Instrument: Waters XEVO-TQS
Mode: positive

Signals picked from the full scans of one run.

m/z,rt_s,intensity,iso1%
687.203,7,1.2e7,-
326.498,8,1.4e7,-
362.794,8,1.3e7,-
326.049,8,1.2e7,-
180.983,12,1.3e7,-
487.941,13,1.4e7,-
388.720,13,1.4e7,-
761.003,14,1.2e7,-
181.175,19,1.3e7,-
687.075,23,1.3e7,-
542.670,24,1.2e7,-
371.052,25,1.4e7,-
181.111,25,1.3e7,-
414.966,25,1.2e7,-
348.775,26,1.4e7,-
831.346,26,1.4e7,-
348.839,26,1.3e7,-
180.983,28,1.4e7,-
535.501,31,1.5e7,-
181.047,32,1.4e7,-
760.939,32,1.3e7,-
305.692,41,1.4e7,-
687.011,42,1.4e7,-
488.389,43,1.4e7,-
488.069,43,1.4e7,-
757.355,44,1.3e7,-
349.223,44,1.3e7,-
834.418,44,1.3e7,-
348.903,44,1.3e7,-
535.501,46,1.4e7,-
388.720,46,1.4e7,-
612.377,46,1.3e7,-
488.517,46,1.3e7,-
686.947,46,1.3e7,-
349.351,47,1.3e7,-
760.939,47,1.2e7,-
609.369,49,1.5e7,-
457.663,50,1.5e7,-
362.794,51,1.4e7,-
401.907,51,1.3e7,-
686.883,51,1.3e7,-
460.672,51,1.3e7,-
415.222,52,1.2e7,-
541.902,54,1.3e7,-
686.819,56,1.5e7,-
686.755,56,1.5e7,-
488.197,57,1.3e7,-
415.158,57,1.3e7,-
349.351,58,1.4e7,-
760.555,58,1.4e7,-
686.627,60,1.4e7,-
687.075,61,1.4e7,-
686.947,61,1.3e7,-
570.771,61,1.3e7,-
687.011,61,1.2e7,-
181.047,62,1.3e7,-
761.131,62,1.2e7,-
181.111,64,1.4e7,-
488.069,64,1.4e7,-
326.626,64,1.2e7,-
686.691,65,1.4e7,-
415.094,66,1.2e7,-
362.794,67,1.3e7,-
371.116,67,1.3e7,-
388.720,67,1.2e7,-
834.482,68,1.5e7,-
488.133,68,1.3e7,-
325.985,68,1.3e7,-
761.003,68,1.3e7,-
460.672,69,1.3e7,-
348.839,70,1.5e7,-
180.919,71,1.3e7,-
267.794,73,1.3e7,-
760.939,73,1.3e7,-
488.453,73,1.3e7,-
371.180,74,1.3e7,-
370.988,75,1.3e7,-
687.011,76,1.4e7,-
541.902,76,1.3e7,-
488.197,77,1.3e7,-
370.924,77,1.3e7,-
612.441,78,1.4e7,-
268.562,79,1.2e7,-
687.139,80,1.2e7,-
761.131,82,1.3e7,-
414.966,83,1.2e7,-
240.586,84,1.4e7,-
401.907,84,1.3e7,-
393.201,84,1.2e7,-
536.269,85,1.4e7,-
415.094,85,1.3e7,-
760.747,86,1.4e7,-
402.483,86,1.4e7,-
760.875,87,1.4e7,-
326.626,87,1.3e7,-
371.180,88,1.3e7,-
687.075,89,1.4e7,-
541.902,89,1.2e7,-
609.369,90,1.4e7,-
760.939,92,1.3e7,-
570.707,93,1.5e7,-
401.971,93,1.4e7,-
687.011,93,1.3e7,-
240.586,95,1.3e7,-
267.794,95,1.2e7,-
348.839,97,1.4e7,-
686.947,98,1.4e7,-
326.049,98,1.3e7,-
761.067,101,1.4e7,-
393.137,101,1.3e7,-
488.325,101,1.2e7,-
834.546,101,1.2e7,-
541.902,102,1.2e7,-
180.983,103,1.4e7,-
348.775,103,1.3e7,-
415.350,103,1.2e7,-
362.794,104,1.4e7,-
760.747,105,1.3e7,-
761.003,105,1.3e7,-
535.501,107,1.3e7,-
687.139,107,1.2e7,-
570.707,108,1.4e7,-
542.670,108,1.3e7,-
760.555,110,1.5e7,-
760.683,110,1.4e7,-
393.137,113,1.3e7,-
536.269,115,1.4e7,-
326.049,115,1.4e7,-
569.939,115,1.3e7,-
393.329,115,1.2e7,-
349.351,116,1.4e7,-
686.755,116,1.2e7,-
687.139,116,1.1e7,-
325.985,117,1.3e7,-
415.222,117,1.1e7,-
393.201,119,1.3e7,-
687.075,119,1.2e7,-
570.771,119,1.2e7,-
686.691,120,1.3e7,-
362.794,122,1.4e7,-
760.939,122,1.3e7,-
488.133,122,1.2e7,-
516.746,124,1.3e7,-
485.700,125,1.3e7,-
460.672,126,1.2e7,-
402.099,127,1.4e7,-
687.011,127,1.3e7,-
401.971,127,1.2e7,-
348.711,127,1.1e7,-
268.562,129,1.3e7,-
761.067,130,1.2e7,-
834.418,131,1.5e7,-
760.875,131,1.4e7,-
536.205,131,1.3e7,-
760.747,131,1.3e7,-
488.005,131,1.2e7,-
388.720,131,1.1e7,-
239.754,132,1.4e7,-
569.939,132,1.2e7,-
371.244,132,1.1e7,-
393.073,132,1.1e7,-
402.355,135,1.4e7,-
240.586,135,1.3e7,-
535.565,138,1.2e7,-
571.475,139,1.1e7,-
570.835,140,1.3e7,-
686.499,141,1.3e7,-
487.941,143,1.3e7,-
541.902,143,1.2e7,-
686.947,145,1.2e7,-
415.286,145,1.1e7,-
348.775,146,1.2e7,-
402.035,148,1.4e7,-
305.692,150,1.4e7,-
798.959,150,1.2e7,-
388.720,150,1.2e7,-
401.907,151,1.3e7,-
402.483,152,1.2e7,-
798.831,155,1.3e7,-
536.013,155,1.1e7,-
415.222,157,1.1e7,-
393.137,157,1.1e7,-
761.003,158,1.2e7,-
686.883,159,1.1e7,-
488.453,159,1.1e7,-
611.673,159,1.1e7,-
569.939,160,1.1e7,-
326.113,161,1.1e7,-
686.435,161,1.1e7,-
326.433,162,1.2e7,-
401.971,162,1.2e7,-
541.902,162,1.2e7,-
415.158,162,1.1e7,-
305.692,166,1.2e7,-
686.627,166,1.1e7,-
570.707,166,1.1e7,-
570.771,167,1.1e7,-
326.049,170,1.3e7,-
415.094,170,1.2e7,-
760.939,171,1.3e7,-
